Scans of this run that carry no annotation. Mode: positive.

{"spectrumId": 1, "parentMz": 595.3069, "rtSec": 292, "peak_mz": [138.9712, 235.1290, 307.0973, 308.1218, 337.1066, 407.2112, 409.2235, 592.3297, 593.3344, 595.3109], "intensity": [46, 46, 127, 181, 119, 59, 47, 66, 240, 999]}

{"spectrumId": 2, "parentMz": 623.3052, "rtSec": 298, "peak_mz": [172.1146, 209.0786, 287.9838, 307.1938, 337.1053, 338.1140, 437.2160, 621.3242, 621.4199, 623.3048], "intensity": [47, 92, 40, 63, 104, 56, 100, 103, 206, 999]}

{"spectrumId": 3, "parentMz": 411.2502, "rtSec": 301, "peak_mz": [139.0768, 187.0495, 189.1238, 197.1331, 252.1879, 287.1945, 395.3156, 409.2210, 409.2556, 411.2529], "intensity": [35, 33, 34, 44, 35, 47, 43, 37, 60, 999]}

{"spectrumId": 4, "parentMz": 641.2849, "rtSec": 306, "peak_mz": [125.0987, 189.1118, 209.0497, 245.0687, 295.2199, 337.1000, 453.1767, 471.1826, 639.3340, 641.2804], "intensity": [161, 245, 217, 192, 168, 431, 230, 323, 233, 999]}

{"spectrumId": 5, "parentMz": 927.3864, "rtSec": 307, "peak_mz": [247.9311, 263.1794, 448.2212, 611.2540, 627.2789, 747.3145, 807.3474, 923.0209, 924.0110, 927.3768], "intensity": [84, 97, 80, 99, 84, 99, 95, 828, 396, 999]}

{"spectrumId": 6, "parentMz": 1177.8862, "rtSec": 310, "peak_mz": [357.2786, 358.2820, 375.2892, 785.5924, 786.5944, 787.6003], "intensity": [999, 267, 95, 359, 163, 57]}

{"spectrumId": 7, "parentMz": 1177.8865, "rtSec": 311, "peak_mz": [357.2784, 358.2825, 359.2883, 375.2894, 785.5923, 786.5959, 787.6008], "intensity": [999, 251, 46, 95, 385, 217, 58]}

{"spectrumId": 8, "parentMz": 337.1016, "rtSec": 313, "peak_mz": [95.0856, 133.0648, 150.0646, 154.1320, 171.0778, 335.1616, 335.2196, 337.1043], "intensity": [6, 7, 7, 6, 6, 6, 135, 999]}

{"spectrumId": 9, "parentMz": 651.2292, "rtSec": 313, "peak_mz": [335.2171, 337.1040, 338.1083], "intensity": [119, 999, 194]}

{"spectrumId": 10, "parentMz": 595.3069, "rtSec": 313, "peak_mz": [105.0316, 219.0996, 337.0994, 391.2370, 575.3510, 592.3086, 592.4077, 593.3254, 593.3721, 595.3046], "intensity": [93, 95, 160, 129, 118, 124, 197, 364, 199, 999]}

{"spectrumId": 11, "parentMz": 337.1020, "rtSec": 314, "peak_mz": [335.2194, 337.1042], "intensity": [160, 999]}

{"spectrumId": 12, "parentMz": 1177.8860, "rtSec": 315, "peak_mz": [339.2677, 357.2787, 358.2820, 375.2894, 785.5925, 786.5962, 787.5989], "intensity": [57, 999, 260, 136, 410, 213, 54]}

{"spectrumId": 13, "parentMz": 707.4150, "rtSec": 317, "peak_mz": [149.0593, 150.0625, 315.1232], "intensity": [999, 101, 155]}

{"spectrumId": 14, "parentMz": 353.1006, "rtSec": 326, "peak_mz": [149.1337, 233.0783, 234.0825, 261.2240, 351.2083, 353.1020], "intensity": [61, 999, 195, 53, 63, 727]}

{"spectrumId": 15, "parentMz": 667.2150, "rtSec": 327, "peak_mz": [233.0782, 337.1041, 337.2352, 338.1077, 339.2508, 353.0982, 373.2286, 391.2373, 664.3440, 665.3521], "intensity": [82, 999, 48, 205, 146, 121, 169, 51, 87, 87]}

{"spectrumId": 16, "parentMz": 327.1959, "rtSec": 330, "peak_mz": [135.0424, 187.1309, 195.0395, 213.1001, 297.1389, 312.1717, 313.1682, 316.1750, 323.1201, 327.1981], "intensity": [206, 189, 175, 220, 150, 150, 157, 140, 136, 999]}

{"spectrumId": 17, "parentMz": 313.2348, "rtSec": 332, "peak_mz": [105.0351, 141.1266, 149.0589, 279.2338, 293.2099, 294.2146, 313.2360], "intensity": [59, 75, 999, 61, 101, 43, 772]}

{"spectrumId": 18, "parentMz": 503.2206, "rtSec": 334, "peak_mz": [364.1713, 367.1571, 382.1837, 383.1870, 428.1878, 485.2106, 486.2137, 487.2152, 501.3173, 503.2234], "intensity": [54, 58, 564, 143, 46, 999, 292, 55, 89, 52]}

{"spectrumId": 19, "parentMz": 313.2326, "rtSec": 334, "peak_mz": [105.0311, 149.0597, 289.0997, 293.2140, 313.2343], "intensity": [130, 999, 45, 124, 858]}

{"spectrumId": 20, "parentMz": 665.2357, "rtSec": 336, "peak_mz": [337.1055, 338.1081, 351.1208, 352.1265, 663.3474], "intensity": [980, 172, 999, 250, 46]}

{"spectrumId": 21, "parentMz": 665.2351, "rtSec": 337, "peak_mz": [227.1294, 337.1037, 338.1055, 339.1126, 351.1206, 352.1255, 663.4194], "intensity": [51, 986, 90, 79, 999, 179, 51]}

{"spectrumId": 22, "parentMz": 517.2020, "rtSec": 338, "peak_mz": [279.0657, 340.1530, 352.1339, 368.1694, 396.1620, 414.1688, 415.1664, 471.1897, 515.3636, 517.1956], "intensity": [216, 170, 142, 380, 266, 266, 158, 563, 501, 999]}

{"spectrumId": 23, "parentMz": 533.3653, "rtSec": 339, "peak_mz": [149.0585, 150.0619, 159.0652, 193.0895, 287.0797, 307.1164, 530.3568, 531.3250, 531.3635, 533.3682], "intensity": [408, 77, 48, 71, 51, 130, 50, 87, 159, 999]}

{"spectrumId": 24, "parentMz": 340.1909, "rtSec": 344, "peak_mz": [98.9833, 105.0333, 112.0744, 131.0490, 132.0506, 163.0748, 164.1074, 179.1324, 338.1089, 340.1919], "intensity": [63, 69, 214, 298, 57, 482, 65, 144, 924, 999]}

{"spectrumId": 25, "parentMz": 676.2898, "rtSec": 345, "peak_mz": [337.1060, 338.1095, 362.1706, 365.1369, 366.1404], "intensity": [999, 187, 66, 531, 87]}

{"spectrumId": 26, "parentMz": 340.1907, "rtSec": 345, "peak_mz": [112.0745, 131.0490, 138.0896, 161.0592, 163.0756, 164.1048, 179.1295, 180.1333, 338.1069, 340.1912], "intensity": [134, 132, 20, 88, 62, 34, 163, 29, 220, 999]}

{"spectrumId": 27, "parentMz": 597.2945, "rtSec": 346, "peak_mz": [135.0447, 141.0678, 199.0751, 201.0537, 227.0708, 286.1430, 312.1591, 595.2951, 595.3586, 597.2983], "intensity": [156, 129, 139, 662, 342, 931, 999, 136, 129, 602]}

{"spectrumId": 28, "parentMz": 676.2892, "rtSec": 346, "peak_mz": [299.1554, 337.1057, 337.2266, 338.1098, 340.1894, 365.0394, 365.1356, 366.1420, 673.4565, 674.4714], "intensity": [47, 999, 56, 214, 51, 50, 844, 123, 83, 49]}

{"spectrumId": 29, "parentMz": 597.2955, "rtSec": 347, "peak_mz": [201.0542, 227.0439, 227.0712, 286.1417, 287.1446, 312.1567, 339.2901, 365.1342, 594.3303, 597.2996], "intensity": [398, 214, 365, 999, 321, 491, 272, 184, 252, 562]}

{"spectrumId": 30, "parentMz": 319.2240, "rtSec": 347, "peak_mz": [149.0601, 151.0647, 165.1279, 175.0787, 183.1042, 229.1508, 301.2125, 302.2221, 317.2051, 319.2277], "intensity": [112, 79, 50, 52, 49, 50, 179, 102, 122, 999]}

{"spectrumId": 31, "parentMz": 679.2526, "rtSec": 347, "peak_mz": [337.1047, 338.1058, 365.1357, 366.1382], "intensity": [999, 193, 629, 149]}

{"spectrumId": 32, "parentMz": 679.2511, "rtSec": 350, "peak_mz": [337.1043, 338.1081, 365.1357, 366.1381], "intensity": [999, 209, 726, 171]}

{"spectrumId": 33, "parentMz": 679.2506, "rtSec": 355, "peak_mz": [337.1039, 338.1061, 365.1357, 366.1397], "intensity": [576, 112, 999, 249]}

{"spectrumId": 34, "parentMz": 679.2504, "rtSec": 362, "peak_mz": [337.1042, 338.1101, 365.1353, 366.1376], "intensity": [310, 68, 999, 218]}

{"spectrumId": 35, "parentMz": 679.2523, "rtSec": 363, "peak_mz": [337.1050, 338.1057, 365.1353, 366.1375], "intensity": [389, 68, 999, 214]}

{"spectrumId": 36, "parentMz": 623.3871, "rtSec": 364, "peak_mz": [89.0590, 133.0865, 177.1113, 312.1547, 321.2391, 322.2459, 365.1311, 366.1402, 621.3818, 621.7217], "intensity": [715, 687, 362, 228, 916, 899, 999, 367, 456, 259]}

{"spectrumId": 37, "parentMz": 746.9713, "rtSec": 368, "peak_mz": [89.0594, 133.0849, 166.0907, 177.1120, 247.2036, 291.2310, 407.2050, 744.4962, 744.9933, 746.9719], "intensity": [268, 219, 90, 152, 119, 87, 108, 317, 208, 999]}

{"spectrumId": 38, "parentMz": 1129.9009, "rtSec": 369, "peak_mz": [195.1377, 263.2011, 323.2731, 341.2830, 359.2941, 360.2977, 735.5923, 753.6028, 754.6075, 755.6092], "intensity": [54, 49, 53, 132, 999, 277, 76, 332, 182, 47]}

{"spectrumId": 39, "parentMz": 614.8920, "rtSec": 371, "peak_mz": [89.0575, 133.0869, 177.1127, 232.1296, 337.1030, 338.1057, 606.3762, 606.8823, 612.4193, 614.8936], "intensity": [190, 469, 173, 185, 309, 167, 240, 255, 166, 999]}

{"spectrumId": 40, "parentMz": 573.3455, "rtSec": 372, "peak_mz": [89.0590, 133.0845, 177.1113, 221.1399, 562.3510, 562.8514, 570.3362, 570.8574, 571.3694, 573.3431], "intensity": [125, 108, 78, 51, 74, 79, 53, 108, 163, 999]}

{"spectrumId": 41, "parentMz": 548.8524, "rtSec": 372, "peak_mz": [89.0589, 121.0628, 133.0864, 177.1099, 221.1381, 337.1058, 375.2023, 540.3431, 540.8438, 548.8484], "intensity": [656, 439, 918, 491, 331, 360, 305, 590, 534, 999]}

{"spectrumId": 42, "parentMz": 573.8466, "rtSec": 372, "peak_mz": [89.0580, 133.0869, 177.1114, 221.1398, 371.2424, 562.3508, 570.8657, 571.3602, 571.8742, 573.8456], "intensity": [129, 190, 138, 109, 94, 146, 253, 166, 97, 999]}

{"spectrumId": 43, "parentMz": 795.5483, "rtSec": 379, "peak_mz": [89.0611, 337.1080, 451.2307, 481.3294, 499.3906, 791.5839, 792.6019, 793.4598, 793.5247, 795.5423], "intensity": [28, 45, 25, 21, 22, 39, 36, 51, 120, 999]}

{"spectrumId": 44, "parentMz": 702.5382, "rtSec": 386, "peak_mz": [85.1031, 89.0602, 133.0850, 177.1110, 283.2636, 365.1376, 685.5150, 686.5106, 700.4858, 702.5389], "intensity": [64, 175, 313, 69, 78, 64, 102, 67, 42, 999]}

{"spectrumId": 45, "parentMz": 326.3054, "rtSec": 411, "peak_mz": [96.0873, 121.1014, 135.1107, 153.1284, 167.0818, 239.2368, 307.2660, 308.2709, 308.3014, 326.3023], "intensity": [55, 55, 58, 77, 53, 55, 66, 68, 68, 999]}

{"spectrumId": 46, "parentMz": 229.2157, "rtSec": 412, "peak_mz": [85.0992, 89.0582, 101.0598, 103.0771, 117.0935, 121.0921, 145.1167, 149.1324, 172.1350, 229.2120], "intensity": [138, 128, 103, 107, 124, 91, 114, 128, 72, 999]}

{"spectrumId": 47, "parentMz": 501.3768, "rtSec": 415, "peak_mz": [85.0630, 209.1536, 221.0734, 330.2382, 481.3243, 481.4120, 493.3403, 498.3710, 499.3723, 501.3764], "intensity": [15, 11, 13, 13, 11, 17, 12, 14, 198, 999]}

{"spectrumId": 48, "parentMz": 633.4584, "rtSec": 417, "peak_mz": [161.1328, 175.1524, 337.0973, 402.4222, 612.4767, 613.4462, 630.4114, 630.5035, 631.4257, 633.4550], "intensity": [14, 9, 9, 12, 10, 10, 15, 11, 71, 999]}

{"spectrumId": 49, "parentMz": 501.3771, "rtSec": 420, "peak_mz": [84.0510, 119.0883, 259.9564, 323.2613, 435.3637, 493.3434, 498.3191, 498.3636, 499.3748, 501.3759], "intensity": [8, 9, 9, 9, 8, 8, 14, 8, 121, 999]}

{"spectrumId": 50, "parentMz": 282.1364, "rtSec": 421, "peak_mz": [207.0885, 215.1034, 222.1195, 229.1232, 231.1222, 241.1225, 242.1269, 252.1264, 264.1273, 282.1340], "intensity": [159, 126, 589, 123, 163, 141, 256, 999, 225, 245]}

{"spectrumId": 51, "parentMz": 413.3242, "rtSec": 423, "peak_mz": [149.0596, 149.1335, 161.0962, 239.1834, 275.2700, 395.3098, 395.3635, 411.3008, 411.3659, 413.3238], "intensity": [13, 10, 12, 9, 8, 10, 8, 24, 131, 999]}

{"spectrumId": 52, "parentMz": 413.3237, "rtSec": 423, "peak_mz": [81.0696, 109.1026, 149.0586, 177.1630, 275.2708, 395.3234, 397.3432, 411.3153, 411.3638, 413.3237], "intensity": [12, 7, 11, 8, 12, 11, 8, 33, 168, 999]}

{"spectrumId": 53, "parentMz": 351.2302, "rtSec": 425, "peak_mz": [100.0838, 135.1167, 142.9514, 151.0910, 153.0440, 168.1352, 230.1364, 247.0482, 331.2605, 349.1954], "intensity": [749, 863, 659, 999, 704, 772, 613, 727, 795, 749]}

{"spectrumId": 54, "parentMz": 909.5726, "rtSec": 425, "peak_mz": [365.1374, 648.3990, 863.5618, 905.5495, 905.6104, 906.5063, 906.5647, 907.5354, 907.6219, 909.5809], "intensity": [66, 67, 170, 71, 64, 103, 67, 176, 102, 999]}

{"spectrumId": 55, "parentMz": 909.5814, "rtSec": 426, "peak_mz": [179.0828, 368.2382, 863.5554, 864.5721, 905.6027, 906.5407, 906.6032, 907.5461, 907.6196, 909.5803], "intensity": [55, 52, 103, 52, 115, 73, 97, 189, 80, 999]}

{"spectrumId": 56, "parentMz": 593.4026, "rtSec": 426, "peak_mz": [393.3533, 394.3565, 411.3626, 412.3652, 429.3771, 573.4197, 590.4321, 591.3864, 591.4335, 593.4031], "intensity": [151, 62, 999, 203, 73, 65, 355, 48, 155, 348]}

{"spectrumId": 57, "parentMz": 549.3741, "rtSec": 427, "peak_mz": [155.0733, 161.0067, 175.1501, 334.3015, 337.1031, 545.4105, 546.4053, 547.3615, 547.3976, 549.3779], "intensity": [44, 32, 38, 32, 68, 39, 594, 275, 176, 999]}

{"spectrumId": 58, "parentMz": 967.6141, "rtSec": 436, "peak_mz": [483.3645, 513.3561, 527.2605, 615.4246, 616.4344, 921.6335, 922.6292, 963.6627, 965.6579, 967.6168], "intensity": [49, 56, 50, 199, 64, 124, 118, 88, 75, 999]}

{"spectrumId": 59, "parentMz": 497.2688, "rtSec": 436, "peak_mz": [142.9497, 385.1460, 441.2138, 494.3339, 494.5662, 495.2587, 495.3300, 495.3534, 495.5729, 497.2740], "intensity": [221, 148, 256, 154, 312, 166, 160, 166, 144, 999]}

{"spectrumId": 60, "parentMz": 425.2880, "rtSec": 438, "peak_mz": [107.0874, 111.1127, 137.1037, 149.1330, 152.9958, 161.1344, 174.1424, 177.1598, 423.3509, 425.2823], "intensity": [60, 98, 69, 86, 66, 64, 60, 102, 76, 999]}

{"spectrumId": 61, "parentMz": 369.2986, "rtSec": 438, "peak_mz": [79.0519, 85.0996, 111.0414, 116.1474, 175.1458, 215.1042, 249.0317, 271.2643, 367.1378, 369.2990], "intensity": [48, 48, 43, 66, 40, 39, 37, 43, 69, 999]}

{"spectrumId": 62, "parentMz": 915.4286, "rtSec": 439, "peak_mz": [259.0357, 315.0958, 527.2417, 545.2454, 601.2285, 601.3127, 602.3167, 603.3184], "intensity": [42, 120, 65, 55, 51, 999, 342, 51]}

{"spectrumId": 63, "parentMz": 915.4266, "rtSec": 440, "peak_mz": [315.0969, 601.2534, 601.3106, 602.3135, 603.3171], "intensity": [64, 61, 999, 298, 76]}

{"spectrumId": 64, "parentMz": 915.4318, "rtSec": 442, "peak_mz": [315.0985, 453.9516, 565.9719, 601.3116, 602.3144, 603.3234, 677.9899, 789.9944, 911.6237, 912.6353], "intensity": [56, 58, 57, 999, 292, 98, 49, 82, 140, 74]}

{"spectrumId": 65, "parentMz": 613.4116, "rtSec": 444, "peak_mz": [125.0994, 297.2411, 317.1727, 337.0999, 491.2191, 491.2574, 492.2491, 610.4842, 611.3465, 613.4128], "intensity": [78, 63, 63, 93, 144, 195, 80, 82, 92, 999]}

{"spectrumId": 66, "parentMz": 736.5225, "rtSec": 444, "peak_mz": [136.0722, 172.0946, 337.1027, 538.4602, 556.4583, 557.4674, 574.4639, 575.4717, 733.4642, 734.4935], "intensity": [204, 201, 335, 179, 999, 246, 859, 358, 322, 204]}

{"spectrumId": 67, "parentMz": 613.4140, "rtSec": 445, "peak_mz": [81.0318, 117.0917, 267.1651, 280.2648, 317.1696, 491.2702, 610.4167, 611.4021, 611.4319, 613.4208], "intensity": [103, 76, 72, 77, 122, 74, 72, 122, 124, 999]}

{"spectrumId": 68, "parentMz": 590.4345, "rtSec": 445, "peak_mz": [95.0838, 101.0717, 115.0820, 117.0891, 175.1324, 233.1752, 411.3671, 429.3710, 460.2248, 587.3995], "intensity": [274, 297, 223, 999, 832, 609, 349, 242, 223, 330]}

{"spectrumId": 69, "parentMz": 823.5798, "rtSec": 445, "peak_mz": [211.0994, 337.1004, 483.3878, 509.3216, 723.4974, 819.4960, 820.4964, 820.5511, 821.5504, 823.5822], "intensity": [61, 101, 118, 59, 63, 158, 114, 127, 103, 999]}

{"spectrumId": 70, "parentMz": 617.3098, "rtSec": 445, "peak_mz": [269.1409, 337.1103, 401.2879, 491.2487, 613.4316, 613.9286, 614.4078, 615.3796, 615.4501, 617.3043], "intensity": [148, 138, 193, 259, 180, 289, 395, 337, 371, 999]}

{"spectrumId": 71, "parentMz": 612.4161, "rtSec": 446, "peak_mz": [109.0988, 117.0903, 175.1351, 180.9922, 199.0714, 375.1720, 595.3370, 609.3833, 609.8325, 612.4169], "intensity": [71, 100, 91, 77, 67, 69, 99, 182, 77, 999]}

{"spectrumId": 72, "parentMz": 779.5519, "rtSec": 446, "peak_mz": [277.2172, 289.2081, 355.2636, 435.3240, 761.5040, 775.4739, 775.5319, 776.6118, 777.4940, 779.5496], "intensity": [70, 71, 71, 77, 59, 225, 80, 90, 184, 999]}

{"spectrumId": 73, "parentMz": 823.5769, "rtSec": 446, "peak_mz": [365.1388, 379.2221, 483.3807, 819.4788, 819.5538, 820.4368, 820.4960, 820.5804, 821.5049, 823.5702], "intensity": [295, 137, 241, 419, 241, 144, 275, 205, 161, 999]}

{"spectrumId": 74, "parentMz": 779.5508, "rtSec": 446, "peak_mz": [89.0568, 142.9475, 183.1348, 337.1054, 463.3394, 775.4750, 775.5894, 776.4849, 777.5155, 779.5472], "intensity": [52, 46, 45, 92, 62, 155, 66, 201, 114, 999]}

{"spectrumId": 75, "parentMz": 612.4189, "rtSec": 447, "peak_mz": [186.1328, 215.1431, 273.1869, 491.2568, 595.3202, 609.3685, 609.4187, 610.3770, 610.4424, 612.4165], "intensity": [86, 132, 73, 120, 90, 83, 173, 105, 100, 999]}

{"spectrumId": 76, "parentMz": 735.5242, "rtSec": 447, "peak_mz": [274.2383, 337.1030, 367.1115, 557.4643, 689.4581, 715.4440, 729.9726, 732.4814, 733.4549, 735.5240], "intensity": [47, 86, 52, 71, 68, 51, 51, 76, 101, 999]}

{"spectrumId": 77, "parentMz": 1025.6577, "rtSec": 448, "peak_mz": [227.1773, 283.1511, 606.1862, 979.6639, 980.6548, 1021.6248, 1021.6989, 1022.6742, 1022.7230, 1025.6631], "intensity": [35, 44, 41, 64, 60, 40, 128, 45, 90, 999]}

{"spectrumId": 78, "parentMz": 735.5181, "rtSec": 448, "peak_mz": [87.0435, 365.1408, 556.4573, 574.4670, 729.4548, 729.9560, 732.4393, 733.4507, 733.5206, 735.5195], "intensity": [64, 62, 109, 76, 79, 77, 125, 206, 104, 999]}

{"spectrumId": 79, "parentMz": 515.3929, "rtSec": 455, "peak_mz": [87.0410, 135.1172, 190.9658, 212.0733, 213.1105, 231.1154, 477.4021, 495.3517, 513.3530, 515.3923], "intensity": [25, 30, 28, 27, 27, 29, 24, 31, 139, 999]}

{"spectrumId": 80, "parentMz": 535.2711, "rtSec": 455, "peak_mz": [419.2218, 434.2438, 435.2529, 436.2624, 447.2319, 448.2235, 493.3258, 507.2802, 533.3829, 535.2723], "intensity": [111, 62, 137, 70, 72, 68, 197, 103, 208, 999]}

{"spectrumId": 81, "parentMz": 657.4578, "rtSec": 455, "peak_mz": [85.1002, 142.9478, 228.1311, 397.2442, 415.2237, 467.3275, 637.4385, 654.4846, 655.4567, 657.4563], "intensity": [41, 37, 48, 39, 73, 72, 40, 51, 107, 999]}

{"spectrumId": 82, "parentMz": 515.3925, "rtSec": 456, "peak_mz": [129.0686, 207.1819, 231.0980, 235.1422, 262.1655, 283.2704, 469.3363, 483.3599, 513.3579, 515.3907], "intensity": [78, 62, 71, 59, 64, 57, 59, 59, 552, 999]}

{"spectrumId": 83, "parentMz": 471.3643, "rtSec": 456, "peak_mz": [149.0979, 167.1107, 189.1641, 411.3385, 415.3200, 425.3434, 453.3356, 468.5391, 469.3330, 471.3628], "intensity": [36, 25, 29, 28, 25, 30, 78, 36, 172, 999]}

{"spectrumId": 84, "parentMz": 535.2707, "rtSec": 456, "peak_mz": [145.1052, 282.2803, 299.3034, 393.2038, 405.2053, 493.3265, 507.2742, 532.4043, 533.3694, 535.2737], "intensity": [109, 219, 100, 151, 93, 93, 140, 104, 762, 999]}

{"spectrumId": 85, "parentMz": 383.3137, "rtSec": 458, "peak_mz": [85.1006, 147.1190, 163.1493, 205.0156, 239.2329, 338.3412, 339.2672, 339.3427, 381.3041, 383.3152], "intensity": [65, 86, 84, 72, 80, 496, 65, 94, 105, 999]}

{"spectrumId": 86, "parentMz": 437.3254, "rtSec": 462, "peak_mz": [117.0646, 153.0935, 311.2763, 312.2802, 314.1571, 343.2546, 421.3625, 435.2697, 435.3475, 437.3277], "intensity": [110, 116, 416, 113, 104, 122, 156, 113, 128, 999]}

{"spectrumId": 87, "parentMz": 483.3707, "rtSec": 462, "peak_mz": [125.0975, 143.1068, 171.0956, 189.1115, 227.1289, 480.3495, 480.5517, 481.2803, 481.3647, 483.3731], "intensity": [28, 14, 14, 27, 24, 16, 44, 17, 273, 999]}

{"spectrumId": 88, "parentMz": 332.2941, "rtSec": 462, "peak_mz": [95.0869, 98.0594, 117.9630, 123.0816, 149.0582, 150.0605, 152.1051, 280.7319, 313.6846, 332.2954], "intensity": [17, 34, 21, 15, 228, 37, 14, 19, 17, 999]}

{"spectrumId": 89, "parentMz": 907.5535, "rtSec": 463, "peak_mz": [445.3183, 523.3591, 524.3611, 903.5399, 903.5944, 904.5524, 904.6118, 904.6583, 905.6349, 907.5525], "intensity": [27, 49, 21, 35, 37, 26, 24, 30, 40, 999]}

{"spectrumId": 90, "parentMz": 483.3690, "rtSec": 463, "peak_mz": [125.0947, 126.0980, 171.1036, 227.1337, 480.2942, 480.5539, 481.3072, 481.3670, 481.5480, 483.3722], "intensity": [56, 29, 31, 40, 22, 49, 32, 231, 41, 999]}

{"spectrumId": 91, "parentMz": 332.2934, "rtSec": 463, "peak_mz": [81.0680, 111.1196, 124.0782, 149.0593, 150.0626, 156.1458, 157.1090, 276.2390, 330.2646, 332.2940], "intensity": [56, 63, 53, 866, 75, 47, 45, 52, 69, 999]}

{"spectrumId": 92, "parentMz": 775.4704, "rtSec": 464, "peak_mz": [89.0586, 277.2147, 337.1013, 505.3096, 571.3509, 771.5394, 772.5317, 773.4744, 773.5305, 775.4726], "intensity": [38, 44, 40, 40, 39, 81, 43, 57, 71, 999]}

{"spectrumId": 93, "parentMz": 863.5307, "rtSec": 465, "peak_mz": [133.0839, 183.0953, 401.2884, 414.3033, 415.1888, 549.3665, 551.3255, 861.5128, 861.5852, 863.5255], "intensity": [35, 28, 31, 31, 26, 27, 49, 30, 71, 999]}

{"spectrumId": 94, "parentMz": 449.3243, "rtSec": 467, "peak_mz": [128.0625, 152.0614, 201.1608, 385.3506, 413.3442, 431.3333, 447.2737, 447.3018, 447.3422, 449.3239], "intensity": [91, 97, 94, 94, 142, 97, 116, 236, 116, 999]}

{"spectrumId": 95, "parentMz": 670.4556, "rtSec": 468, "peak_mz": [81.0306, 117.0883, 175.1304, 243.1671, 652.4587, 667.4410, 667.5120, 667.9728, 668.5025, 670.4557], "intensity": [37, 74, 44, 36, 38, 148, 354, 90, 188, 999]}

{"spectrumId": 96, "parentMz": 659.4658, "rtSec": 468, "peak_mz": [117.0914, 118.0989, 135.1153, 142.9507, 175.1316, 186.1255, 233.1709, 371.2345, 656.4376, 657.4448], "intensity": [905, 306, 202, 175, 999, 535, 383, 198, 215, 424]}

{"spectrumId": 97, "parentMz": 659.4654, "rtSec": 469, "peak_mz": [81.0323, 110.9202, 117.0915, 175.1326, 186.1225, 215.1411, 234.1752, 383.2362, 657.4496, 659.4567], "intensity": [343, 178, 999, 386, 181, 382, 162, 148, 260, 300]}

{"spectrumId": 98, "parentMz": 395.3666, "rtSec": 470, "peak_mz": [81.0680, 105.0685, 133.0990, 145.1001, 157.0966, 159.1156, 187.1486, 201.1631, 269.2224, 395.3688], "intensity": [97, 98, 109, 116, 77, 114, 95, 92, 80, 999]}

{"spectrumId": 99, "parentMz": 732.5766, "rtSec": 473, "peak_mz": [201.1621, 202.1690, 215.1795, 339.2639, 414.2652, 414.3011, 415.3102, 575.4191, 729.5183, 730.5023], "intensity": [74, 75, 75, 99, 103, 999, 208, 69, 97, 111]}

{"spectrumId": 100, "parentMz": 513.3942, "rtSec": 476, "peak_mz": [175.1494, 187.1444, 189.1641, 191.1778, 203.1802, 263.2009, 453.3788, 511.3358, 511.3921, 513.3958], "intensity": [149, 168, 345, 391, 373, 381, 305, 145, 555, 999]}

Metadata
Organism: Homo sapiens
MS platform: maXis
Preparation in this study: Fecal extraction by standard SOP; Dionex UHPLC with Kinetex C18 column (50x2.1 mm), water/acetonitrile with 0.1% formic acid gradient, 13 min; Bruker maXis Impact HD qTOF, m/z 80-2000, data-dependent MS/MS.
Sample: material: feces
Dataset: Danone fermentation study
